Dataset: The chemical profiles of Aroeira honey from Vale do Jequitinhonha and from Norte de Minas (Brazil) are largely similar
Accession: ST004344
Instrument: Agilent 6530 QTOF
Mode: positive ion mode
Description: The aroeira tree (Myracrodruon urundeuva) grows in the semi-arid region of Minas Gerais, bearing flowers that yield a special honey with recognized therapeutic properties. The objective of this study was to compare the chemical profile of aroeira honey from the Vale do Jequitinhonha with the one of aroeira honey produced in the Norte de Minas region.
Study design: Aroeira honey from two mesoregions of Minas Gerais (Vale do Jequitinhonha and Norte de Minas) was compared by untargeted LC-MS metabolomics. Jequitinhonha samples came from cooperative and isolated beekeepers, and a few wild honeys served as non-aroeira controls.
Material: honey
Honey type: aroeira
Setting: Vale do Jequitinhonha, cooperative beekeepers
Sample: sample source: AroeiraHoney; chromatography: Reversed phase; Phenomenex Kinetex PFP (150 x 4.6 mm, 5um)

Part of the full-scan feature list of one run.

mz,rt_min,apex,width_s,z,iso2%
119.085,11.40,1.4e3,7,-,-
427.098,11.40,1.3e3,7,-,-
389.120,11.40,1.3e3,4,-,-
324.975,11.40,1.2e3,5,-,-
223.065,11.40,1.1e3,8,-,-
213.005,11.40,9.3e2,5,-,-
123.044,11.40,8.9e2,6,-,-
537.144,11.41,3.5e3,4,1,-
225.015,11.41,3.2e3,5,-,-
231.067,11.41,2.9e3,4,-,-
255.119,11.41,2.6e3,5,-,-
193.017,11.41,2.4e3,4,-,-
220.027,11.41,2.3e3,5,-,-
217.037,11.41,2.2e3,5,-,-
177.993,11.41,2.0e3,5,-,-
420.200,11.41,1.7e3,6,-,-
375.075,11.41,1.5e3,3,-,-
239.089,11.41,1.5e3,9,-,-
262.975,11.41,1.5e3,4,-,-
227.058,11.41,1.4e3,7,-,-
235.098,11.41,1.3e3,9,-,-
455.032,11.41,1.3e3,4,-,-
191.001,11.41,1.3e3,5,-,-
320.117,11.41,1.2e3,4,-,-
167.035,11.41,1.2e3,32,-,-
575.092,11.41,1.1e3,3,-,-
350.099,11.41,1.1e3,5,-,-
439.054,11.41,9.5e2,2,-,-
161.027,11.41,9.2e2,3,-,-
384.191,11.41,9.0e2,4,-,-
273.005,11.41,9.0e2,4,-,-
264.054,11.42,3.5e3,4,-,-
130.065,11.42,3.1e3,5,-,-
210.969,11.42,2.2e3,5,-,-
232.066,11.42,1.9e3,5,-,-
179.001,11.42,1.8e3,5,-,-
249.076,11.42,1.5e3,4,-,-
255.089,11.42,1.5e3,4,-,-
136.076,11.42,1.2e3,9,-,-
339.111,11.42,1.2e3,3,-,-
